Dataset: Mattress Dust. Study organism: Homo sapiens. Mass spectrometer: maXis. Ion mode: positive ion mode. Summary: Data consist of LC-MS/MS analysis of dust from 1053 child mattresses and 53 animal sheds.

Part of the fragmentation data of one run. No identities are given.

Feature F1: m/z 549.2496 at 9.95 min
447.2240 (3)  449.2670 (4)  462.2440 (3)  476.2231 (2)  477.2626 (3)  478.2306 (3)  479.2419 (4)  490.2394 (3)  493.2591 (2)  521.2529 (16)  522.2512 (5)  523.2682 (5)  524.2626 (3)  533.2521 (3)  549.2484 (100)

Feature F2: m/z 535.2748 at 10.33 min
433.2382 (1)  447.2203 (3)  448.2613 (3)  461.2343 (2)  462.2412 (3)  463.2862 (13)  464.2888 (3)  475.2491 (2)  476.2579 (20)  477.2604 (6)  492.2516 (3)  493.2546 (1)  506.2308 (4)  507.2759 (13)  508.2782 (4)  520.2473 (5)  521.2485 (2)  535.2747 (100)

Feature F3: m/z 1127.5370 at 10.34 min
535.2704 (100)  536.2733 (40)  537.2744 (10)  593.2752 (7)  594.2822 (3)

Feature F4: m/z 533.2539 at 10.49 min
433.2021 (16)  434.2433 (19)  435.2536 (47)  436.2590 (15)  437.2703 (27)  447.2183 (50)  448.2227 (13)  449.2330 (26)  461.2326 (13)  462.2388 (13)  463.2839 (18)  476.2557 (14)  506.2307 (29)  507.2750 (100)  508.2701 (26)  509.2897 (54)  520.2463 (12)  533.2529 (17)

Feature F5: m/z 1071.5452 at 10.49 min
521.2599 (2)  535.2703 (100)  536.2719 (39)  537.2845 (97)  538.2879 (28)  539.2921 (3)

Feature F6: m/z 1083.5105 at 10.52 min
535.2697 (100)  536.2723 (37)  537.2841 (46)  538.2896 (13)  539.2899 (3)  549.2491 (5)  550.2513 (2)

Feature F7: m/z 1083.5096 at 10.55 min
535.2694 (100)  536.2717 (35)  537.2817 (17)  538.2829 (4)  549.2524 (4)  571.2339 (3)

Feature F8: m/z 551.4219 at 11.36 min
119.0857 (6)  175.1499 (5)  284.2924 (6)  298.3080 (5)  433.2063 (6)  435.2565 (6)  436.2579 (6)  447.2191 (9)  521.2931 (10)  522.2904 (12)  536.5379 (11)  549.2850 (100)

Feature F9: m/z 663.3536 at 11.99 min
533.2503 (4)  593.2750 (6)  603.3302 (21)  604.3407 (16)  605.3329 (6)  663.3545 (100)
